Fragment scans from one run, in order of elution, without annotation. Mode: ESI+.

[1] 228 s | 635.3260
++++ above 60% of base peak at m/z 635.3244.
++ 5-25% at m/z 579.2612 523.2006 467.1352.
+ below 5% at m/z 618.4269 575.3281 361.0946 305.0331 279.1127 271.2038 241.1943 223.0507 219.1715 163.1094.

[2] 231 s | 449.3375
++++ above 60% of base peak at m/z 59.0621.
++ 5-25% at m/z 431.3566 417.3307.
+ below 5% at m/z 431.3942 413.3737 403.3156 389.3431.

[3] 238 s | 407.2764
++++ above 60% of base peak at m/z 407.2743.
++ 5-25% at m/z 363.2847.
+ below 5% at m/z 389.3801 389.3410 375.3265 375.2595 347.2980 304.8958 287.0096 286.8547 262.9470 155.0098 149.0210 147.1125.

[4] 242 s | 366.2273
++++ above 60% of base peak at m/z 88.1124.
+++ 25-60% at m/z 88.0758.
++ 5-25% at m/z 366.2269.
+ below 5% at m/z 279.0923.

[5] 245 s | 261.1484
++++ above 60% of base peak at m/z 98.9747.
+++ 25-60% at m/z 201.0627 160.0338 159.0299 116.9876 99.9792.
++ 5-25% at m/z 200.0584 160.0022 158.9933 141.0066 140.0013 113.0621.
+ below 5% at m/z 95.0840.

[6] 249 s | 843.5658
++++ above 60% of base peak at m/z 843.5696.
+++ 25-60% at m/z 825.5790.
++ 5-25% at m/z 807.5663 675.4382 184.0724 100.1115.
+ below 5% at m/z 806.5530 784.4679 783.4078 674.4382 219.1763 185.0759.

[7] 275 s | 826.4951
++++ above 60% of base peak at m/z 826.4955.
++ 5-25% at m/z 808.5749.
+ below 5% at m/z 608.3268 390.1622 185.0746 184.0716.

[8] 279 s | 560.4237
++++ above 60% of base peak at m/z 560.4206.
+++ 25-60% at m/z 88.1127.
++ 5-25% at m/z 473.3174 417.2531 361.1922 305.1318 88.0778.
+ below 5% at m/z 558.6285 525.4048 504.3019 500.8075.

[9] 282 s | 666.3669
++++ above 60% of base peak at m/z 666.3665 621.3087.
++ 5-25% at m/z 565.2456 509.1832.
+ below 5% at m/z 453.1209 433.1519 335.1756 279.1128.

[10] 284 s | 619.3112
++++ above 60% of base peak at m/z 509.1833 431.1450.
+++ 25-60% at m/z 565.2433 453.1246.
++ 5-25% at m/z 335.1765 223.0503.

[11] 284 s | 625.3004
++++ above 60% of base peak at m/z 565.2460.
+++ 25-60% at m/z 509.1835.
++ 5-25% at m/z 453.1205 335.1763 223.0505.
+ below 5% at m/z 569.2582 513.1953 512.1921 279.1130 271.2051.

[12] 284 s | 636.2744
++++ above 60% of base peak at m/z 621.3103.
++ 5-25% at m/z 619.2888 223.0492.
+ below 5% at m/z 184.0700.

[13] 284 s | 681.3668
++++ above 60% of base peak at m/z 621.3077 565.2457.
+++ 25-60% at m/z 509.1829.
++ 5-25% at m/z 681.3687 453.1213 335.1768 279.1144 271.2055 223.0516 215.1426.
+ below 5% at m/z 622.3385 619.3138 397.0587 241.1947.

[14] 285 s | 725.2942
++++ above 60% of base peak at m/z 643.2896.
+++ 25-60% at m/z 725.2917 684.2324.
++ 5-25% at m/z 624.3172.
+ below 5% at m/z 623.3149.

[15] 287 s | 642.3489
++++ above 60% of base peak at m/z 625.3199.
++ 5-25% at m/z 642.3456 569.2570 568.2554 513.1945 512.1930.
+ below 5% at m/z 624.3193 621.3062 511.1889 509.1838 453.1217 433.1519 279.1129 223.0514.

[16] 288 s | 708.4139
++++ above 60% of base peak at m/z 88.1131.
+++ 25-60% at m/z 621.3085.
++ 5-25% at m/z 706.1220 88.0766.
+ below 5% at m/z 565.2466 509.1839.

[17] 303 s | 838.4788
++++ above 60% of base peak at m/z 838.4739.
+++ 25-60% at m/z 820.5804.
++ 5-25% at m/z 184.0719.
+ below 5% at m/z 779.4543 620.3046.

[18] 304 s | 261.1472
++++ above 60% of base peak at m/z 98.9749.
+++ 25-60% at m/z 140.0026 99.9784.
++ 5-25% at m/z 242.9708 220.0603 201.0640 178.0424 160.0344 159.0549 159.0306 158.9943 141.0407 141.0048 140.9599.

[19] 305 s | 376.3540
++++ above 60% of base peak at m/z 376.3544 256.9637.
++ 5-25% at m/z 274.9746.
+ below 5% at m/z 359.3140 358.3462 341.3004 317.0199 214.9524 98.9781.

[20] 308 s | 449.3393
++++ above 60% of base peak at m/z 59.0620.
+++ 25-60% at m/z 59.0701.
++ 5-25% at m/z 431.3803 389.3412 350.3425 298.2821.
+ below 5% at m/z 431.3978 431.3509 297.2751 123.1153 109.1057 95.0842 81.0707 60.0736.

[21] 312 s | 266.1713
++++ above 60% of base peak at m/z 150.0260 149.0220.
+++ 25-60% at m/z 266.1721.
++ 5-25% at m/z 164.9979 164.9507 121.0271.
+ below 5% at m/z 224.0644 181.0145 122.0409 122.0269.

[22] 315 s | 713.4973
++++ above 60% of base peak at m/z 713.4947.
++ 5-25% at m/z 654.4240 184.0716.
+ below 5% at m/z 530.4291 162.9539.

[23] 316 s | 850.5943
++++ above 60% of base peak at m/z 850.5921 832.5846.
+++ 25-60% at m/z 184.0723.
+ below 5% at m/z 791.5131 667.5175.

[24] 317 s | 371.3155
++++ above 60% of base peak at m/z 371.3197 149.0230 129.0534.
+++ 25-60% at m/z 355.2133 259.1871.
++ 5-25% at m/z 355.0714 321.3074 241.1784 147.0623 121.0318 111.0420 101.0625 71.0854 55.0580.

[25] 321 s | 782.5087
++++ above 60% of base peak at m/z 782.5056.
+++ 25-60% at m/z 764.5576.
++ 5-25% at m/z 724.5414 665.4700 564.3406 346.1736 260.1629 219.1726 184.0723.
+ below 5% at m/z 723.5413 723.4902 599.4932 541.4775 303.1689.

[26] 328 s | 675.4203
++++ above 60% of base peak at m/z 675.4214.
++ 5-25% at m/z 184.0719.
+ below 5% at m/z 673.4095 657.5238 264.2626 124.9971.

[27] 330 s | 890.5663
++++ above 60% of base peak at m/z 890.5646.
+++ 25-60% at m/z 613.5168.
++ 5-25% at m/z 873.5471 831.4921.
+ below 5% at m/z 874.5914 832.5827 815.5197 707.5011 691.5260 327.2892.

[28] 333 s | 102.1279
++++ above 60% of base peak at m/z 102.1292 60.0470.
+++ 25-60% at m/z 60.0832.
++ 5-25% at m/z 58.0675.
+ below 5% at m/z 74.0981 72.0824 59.9001.

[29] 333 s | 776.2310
++++ above 60% of base peak at m/z 776.2292 528.4735.
+++ 25-60% at m/z 717.4446 652.4706 593.4518 371.1001 355.0686.
++ 5-25% at m/z 741.1911 711.5388 503.1097 445.1172 429.0873 281.0500 184.0708.

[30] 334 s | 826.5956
++++ above 60% of base peak at m/z 826.5935 808.5848.
+++ 25-60% at m/z 184.0727.
+ below 5% at m/z 767.4633 643.4689.

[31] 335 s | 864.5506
++++ above 60% of base peak at m/z 864.5490.
++ 5-25% at m/z 846.6031 805.4736 184.0723.
+ below 5% at m/z 834.6093 834.5683 806.5089 805.5311 787.4586 681.5232 681.4780 341.3119.

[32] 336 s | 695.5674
++++ above 60% of base peak at m/z 695.5665.
+++ 25-60% at m/z 636.4922.
++ 5-25% at m/z 512.4990.
+ below 5% at m/z 693.3328 580.5372 506.4883 488.4797 482.4897.

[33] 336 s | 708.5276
++++ above 60% of base peak at m/z 708.5324.
++ 5-25% at m/z 679.4996 678.9949 506.4914 488.4830.
+ below 5% at m/z 706.2654 668.4329 649.4933 512.5128 507.4869 309.2796 280.2602 184.0757 88.1128.

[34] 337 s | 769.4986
++++ above 60% of base peak at m/z 769.4973 711.5380.
+++ 25-60% at m/z 652.4641.
++ 5-25% at m/z 710.5023 586.5167 528.4705 184.0722.
+ below 5% at m/z 712.5532 185.0752.

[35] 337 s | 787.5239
++++ above 60% of base peak at m/z 787.5228.
++ 5-25% at m/z 769.5883 184.0721.
+ below 5% at m/z 757.5328 727.5054 711.5356 668.4282 638.4127 624.4037 503.2889 444.2166 220.1761 219.1748 185.0754.

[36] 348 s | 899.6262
++++ above 60% of base peak at m/z 899.6263.
++ 5-25% at m/z 839.5125 725.5565 693.5451.
+ below 5% at m/z 876.5566 869.4853 859.1705 839.6517 822.3712 817.5317 726.5818 693.4979 666.4776 100.1101.

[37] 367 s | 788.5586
++++ above 60% of base peak at m/z 788.5616.
++ 5-25% at m/z 729.4822 184.0727.
+ below 5% at m/z 786.0591 782.5690 730.5856 717.5936 605.5147 605.4865 603.5342 599.5001 583.5123 198.0887 86.0979.

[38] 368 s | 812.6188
++++ above 60% of base peak at m/z 794.6037.
+++ 25-60% at m/z 184.0724.
++ 5-25% at m/z 753.4893 752.5712 727.5742 629.5082 627.5311.
+ below 5% at m/z 804.5419 693.5056 623.5021 621.4819 599.5002 471.2461.

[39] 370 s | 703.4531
++++ above 60% of base peak at m/z 184.0727.
++ 5-25% at m/z 703.4518.
+ below 5% at m/z 685.5621 124.9993.

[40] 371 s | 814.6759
++++ above 60% of base peak at m/z 814.6767.
++ 5-25% at m/z 796.6152 756.5513 755.4982 631.5070 184.0726 86.0979.
+ below 5% at m/z 806.5649 755.4580 755.4365 754.5334 743.6071 629.5453 198.0886.

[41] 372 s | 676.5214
++++ above 60% of base peak at m/z 676.5258.
+++ 25-60% at m/z 184.0729.
+ below 5% at m/z 674.3868 641.5002 616.3159 616.2915 535.5259 517.5156 185.0803.

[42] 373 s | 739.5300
++++ above 60% of base peak at m/z 680.4971.
+++ 25-60% at m/z 556.5048.
+ below 5% at m/z 146.9810.

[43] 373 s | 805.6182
++++ above 60% of base peak at m/z 746.4796 622.4867 184.0728.
+++ 25-60% at m/z 805.6194.
++ 5-25% at m/z 745.4786 680.4940 621.4835 600.5037 556.5074 146.9816.
+ below 5% at m/z 723.6047.

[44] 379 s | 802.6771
++++ above 60% of base peak at m/z 802.6790.
++ 5-25% at m/z 184.0725 86.0972.
+ below 5% at m/z 784.5842 782.5685 772.5607 772.5190 743.4655 731.6070 619.4694 579.5344 478.3283 219.1733 198.0883.

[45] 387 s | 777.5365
++++ above 60% of base peak at m/z 777.5405.
++ 5-25% at m/z 502.3276 478.3254.
+ below 5% at m/z 737.4409 718.4879 664.2639 649.9258 649.4189 637.4186 576.5032 575.4987 503.3285 490.2901 184.0724.

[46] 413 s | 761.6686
++++ above 60% of base peak at m/z 184.0725.
+++ 25-60% at m/z 185.0748.
++ 5-25% at m/z 759.1359 124.9997.
+ below 5% at m/z 497.3409 86.0975.

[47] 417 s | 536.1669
++++ above 60% of base peak at m/z 536.1638 281.0507.
+++ 25-60% at m/z 519.1383 503.1064.
++ 5-25% at m/z 415.0356 341.0172 326.9657 299.0610 221.0836 147.0650.
+ below 5% at m/z 265.0195 223.0643 207.0316 149.0448.

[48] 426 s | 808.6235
++++ above 60% of base peak at m/z 749.5090 625.5164.
+++ 25-60% at m/z 184.0732.
++ 5-25% at m/z 805.9807 603.5348 146.9816.

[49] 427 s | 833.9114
++++ above 60% of base peak at m/z 184.0731.
++ 5-25% at m/z 775.5153 774.5126 651.5220 650.5192.
+ below 5% at m/z 831.9066 808.5770 649.5172.

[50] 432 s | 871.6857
++++ above 60% of base peak at m/z 871.6891.
++ 5-25% at m/z 800.6160.
+ below 5% at m/z 812.5276 688.5330 198.0885 86.0969.

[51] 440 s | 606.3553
++++ above 60% of base peak at m/z 336.1804 280.1177 279.1143.
+++ 25-60% at m/z 550.2555 335.1767 272.2085 271.2052 223.0514.
++ 5-25% at m/z 494.1933 298.1284 297.1245 224.0546 216.1461 215.1423.

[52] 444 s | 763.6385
++++ above 60% of base peak at m/z 184.0728.
+++ 25-60% at m/z 185.0757.
++ 5-25% at m/z 761.1392.
+ below 5% at m/z 124.9995.

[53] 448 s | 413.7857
++++ above 60% of base peak at m/z 321.2087.
+++ 25-60% at m/z 413.7837.
++ 5-25% at m/z 339.2187 323.2244 322.2129.
+ below 5% at m/z 341.2329 340.2218 163.0145 124.9994 86.0972.

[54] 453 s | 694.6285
++++ above 60% of base peak at m/z 694.6327.
++ 5-25% at m/z 579.5331 311.2939 309.2783.
+ below 5% at m/z 692.3860 369.3506.

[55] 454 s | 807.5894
++++ above 60% of base peak at m/z 807.5927.
+++ 25-60% at m/z 748.5611.
++ 5-25% at m/z 624.5679 605.5511 506.3600 504.3456 184.0729.
+ below 5% at m/z 788.6155 767.4869 666.4617 666.2855 665.9543 665.4540 505.3491.

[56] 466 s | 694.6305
++++ above 60% of base peak at m/z 694.6335.
++ 5-25% at m/z 579.5342 311.2939 309.2779.

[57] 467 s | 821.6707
++++ above 60% of base peak at m/z 762.5781.
+++ 25-60% at m/z 638.5853.
+ below 5% at m/z 819.0008.

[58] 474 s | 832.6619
++++ above 60% of base peak at m/z 832.6577.
++ 5-25% at m/z 773.5075 649.5123.
+ below 5% at m/z 829.8798 803.6213 803.1187 792.5528 774.6235 636.6187 630.6145 613.6081 612.6097 184.0717 146.9813.

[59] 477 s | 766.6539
++++ above 60% of base peak at m/z 766.6514.
++ 5-25% at m/z 707.4969 586.5923 264.2673 184.0718.
+ below 5% at m/z 764.1414 707.5338 604.6049 588.6017 581.5373 561.5236 282.2819 250.2508 146.9795.

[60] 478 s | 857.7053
++++ above 60% of base peak at m/z 857.7090.
+++ 25-60% at m/z 750.5748 626.5854.
++ 5-25% at m/z 809.6467 798.5112 797.6403 674.5190.
+ below 5% at m/z 799.6287 774.5367 762.5099 754.5514 652.5392 184.0756 86.0971.

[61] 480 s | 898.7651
++++ above 60% of base peak at m/z 898.7708.
++ 5-25% at m/z 813.6212.
+ below 5% at m/z 881.5571 868.6348 868.5933 840.6450 839.5873 839.1295 838.6193 835.6629 827.6971 750.5675 198.0873 86.0966.

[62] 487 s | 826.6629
++++ above 60% of base peak at m/z 826.6672.
++ 5-25% at m/z 767.6007.
+ below 5% at m/z 797.6238 797.1213 770.6097 767.5488 767.4984 766.5975 643.6085 642.6077 641.6012 630.6142 184.0721.

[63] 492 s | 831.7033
++++ above 60% of base peak at m/z 184.0720.
+++ 25-60% at m/z 669.6551.
++ 5-25% at m/z 824.6592 823.6619 820.6615 813.6752 802.1130 773.6202 772.4938 764.5877 668.6472 651.6481 648.4960 647.5001.

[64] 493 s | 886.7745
++++ above 60% of base peak at m/z 886.7681.
+ below 5% at m/z 835.6579 827.5781 827.5145 826.6769 826.5501 823.6629 815.6969 776.5921 767.6038 652.6332 652.5966 198.0876 86.0968.

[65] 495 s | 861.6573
++++ above 60% of base peak at m/z 832.1493 831.6483 823.6658 802.6038.
+++ 25-60% at m/z 824.6632 802.5469 764.5899 678.6146.
++ 5-25% at m/z 840.5782 802.1096 765.5832 699.6747 678.5457 640.5976.

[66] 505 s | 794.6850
++++ above 60% of base peak at m/z 794.6819.
++ 5-25% at m/z 735.5321 614.6259 264.2675 184.0717.
+ below 5% at m/z 792.1290 632.6328 616.6397 611.5381 605.5524 602.6321 589.5552 444.3327 252.2693.

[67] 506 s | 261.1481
++++ above 60% of base peak at m/z 98.9751.
+++ 25-60% at m/z 159.0298.
++ 5-25% at m/z 242.9718 201.0598 200.0582 160.0338 141.0044 140.0021 116.9848 99.9780.
+ below 5% at m/z 159.9974 158.9954 140.9842 99.9913.

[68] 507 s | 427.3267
++++ above 60% of base peak at m/z 427.3262.
+++ 25-60% at m/z 418.3216.
++ 5-25% at m/z 418.8214 264.2660 185.1161 162.9448.
+ below 5% at m/z 315.2581 240.0261 222.0181 203.1282 184.0729 180.9550 139.1121 118.9193.

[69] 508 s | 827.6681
++++ above 60% of base peak at m/z 184.0720.
++ 5-25% at m/z 809.6935 798.1286 768.6119.
+ below 5% at m/z 816.7062 798.6273 768.5563 768.5023 632.6339 618.6139.

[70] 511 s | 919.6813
++++ above 60% of base peak at m/z 919.6832 837.6798.
+++ 25-60% at m/z 778.6061 654.6146.
+ below 5% at m/z 859.6084.

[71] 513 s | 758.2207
++++ above 60% of base peak at m/z 758.2222.
++ 5-25% at m/z 503.1067 429.0884 415.0363 355.0694 341.0174 281.0506.
+ below 5% at m/z 359.0281 326.9651 299.0616 221.0837 207.0311 184.0723 147.0652.

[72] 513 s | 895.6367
++++ above 60% of base peak at m/z 895.6404.
+++ 25-60% at m/z 837.6817.
++ 5-25% at m/z 778.6085 654.6129.
+ below 5% at m/z 810.5976.

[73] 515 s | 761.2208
++++ above 60% of base peak at m/z 761.2202.
++ 5-25% at m/z 506.1067 184.0725.
+ below 5% at m/z 505.1071 504.1046 432.0855 431.0849 430.0883 417.0331 343.0135 284.0506 283.0482 282.0513 281.0505.

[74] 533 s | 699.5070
++++ above 60% of base peak at m/z 601.5154.
+++ 25-60% at m/z 579.5321.
++ 5-25% at m/z 253.2516.
+ below 5% at m/z 697.3624 697.2394 681.6626 681.6165 663.5251 331.1904.

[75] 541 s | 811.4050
++++ above 60% of base peak at m/z 811.4046.
+++ 25-60% at m/z 709.3798.
++ 5-25% at m/z 752.5264 184.0721.
+ below 5% at m/z 710.5591 709.5510 628.5386 606.5536 185.0759.

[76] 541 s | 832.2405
++++ above 60% of base peak at m/z 832.2415.
+++ 25-60% at m/z 355.0698.
++ 5-25% at m/z 281.0508.
+ below 5% at m/z 773.5101 649.5176 577.1284 503.1077 429.0884 415.0369 341.0181 299.0620 266.9981 221.0837 184.0724.

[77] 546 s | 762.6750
++++ above 60% of base peak at m/z 184.0724.
+++ 25-60% at m/z 762.6729.
++ 5-25% at m/z 100.1116.
+ below 5% at m/z 760.1493 334.1744 333.1736 315.1638 185.0762.

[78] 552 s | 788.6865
++++ above 60% of base peak at m/z 788.6844 184.0724.
++ 5-25% at m/z 687.5678 100.1124.
+ below 5% at m/z 786.0759 369.3513 360.1927 359.1877 341.1776 185.0752.

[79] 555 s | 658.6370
++++ above 60% of base peak at m/z 640.6274.
++ 5-25% at m/z 658.6464 641.6288 360.3510.

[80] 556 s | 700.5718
++++ above 60% of base peak at m/z 700.5745.
++ 5-25% at m/z 602.5215 580.5355.
+ below 5% at m/z 430.3052 429.3032 358.2832 332.2228 331.2218 319.2238 313.2137 104.9989.

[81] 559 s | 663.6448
++++ above 60% of base peak at m/z 663.6431.
++ 5-25% at m/z 607.3895 551.3265 495.2654.
+ below 5% at m/z 645.6356 631.6157 608.3903 543.9225 526.8933 439.2020 383.1414 381.3146 369.3490 295.2235.

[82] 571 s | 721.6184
++++ above 60% of base peak at m/z 721.6204.
++ 5-25% at m/z 643.6636 595.3350 580.5363 451.2176 397.2735 59.0619.
+ below 5% at m/z 704.6929 703.7277 661.6335 661.5441 623.5013 469.1976 184.0714.

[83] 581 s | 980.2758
++++ above 60% of base peak at m/z 980.2766.
++ 5-25% at m/z 503.1078 429.0859 355.0694 281.0508.
+ below 5% at m/z 973.7855 963.2465 922.6899 920.5557 415.0347 369.1196 341.0168 299.0602 221.0826.

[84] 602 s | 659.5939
++++ above 60% of base peak at m/z 659.5923.
+++ 25-60% at m/z 369.3500.
+ below 5% at m/z 641.6589 641.6375 641.6124 367.3360 293.2067 291.1923 287.2681 257.2271 243.2087 189.1624 161.1303 147.1168.

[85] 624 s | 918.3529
++++ above 60% of base peak at m/z 918.3502 613.8909.
+++ 25-60% at m/z 614.8967 612.8854.
++ 5-25% at m/z 614.3440.
+ below 5% at m/z 915.3918 611.8912.

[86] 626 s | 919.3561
++++ above 60% of base peak at m/z 919.3483 614.8935.
+++ 25-60% at m/z 613.8902.
++ 5-25% at m/z 615.8979 612.8859.
+ below 5% at m/z 916.3845.

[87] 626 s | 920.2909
++++ above 60% of base peak at m/z 920.2943.
+++ 25-60% at m/z 615.8976 614.8947.
++ 5-25% at m/z 613.8910.
+ below 5% at m/z 917.3463 632.8538 631.8467 616.8997 612.8848.

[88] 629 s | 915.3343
++++ above 60% of base peak at m/z 915.3305.
+++ 25-60% at m/z 611.8777 610.8721.
++ 5-25% at m/z 613.8906 612.8847.
+ below 5% at m/z 614.8931 609.8648.

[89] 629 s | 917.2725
++++ above 60% of base peak at m/z 613.8904 612.8841.
++ 5-25% at m/z 614.8923 611.8767.

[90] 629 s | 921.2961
++++ above 60% of base peak at m/z 921.2944.
+ below 5% at m/z 633.8596 632.8516 616.8998 615.8972 614.8929 613.8902 612.8866.

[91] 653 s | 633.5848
++++ above 60% of base peak at m/z 633.5804.
++ 5-25% at m/z 265.2705 264.2671.
+ below 5% at m/z 631.5376 615.6264 603.6238 283.2809 282.2783 253.2703 252.2672 95.0861.

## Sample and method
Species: Ovis aries
Sample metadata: material: plasma; treatment: gestational BPA; dose: medium
Data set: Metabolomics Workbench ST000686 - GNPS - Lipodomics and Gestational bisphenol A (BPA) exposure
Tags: Metabolomics Workbench, ST000686, MS analysis
MassIVE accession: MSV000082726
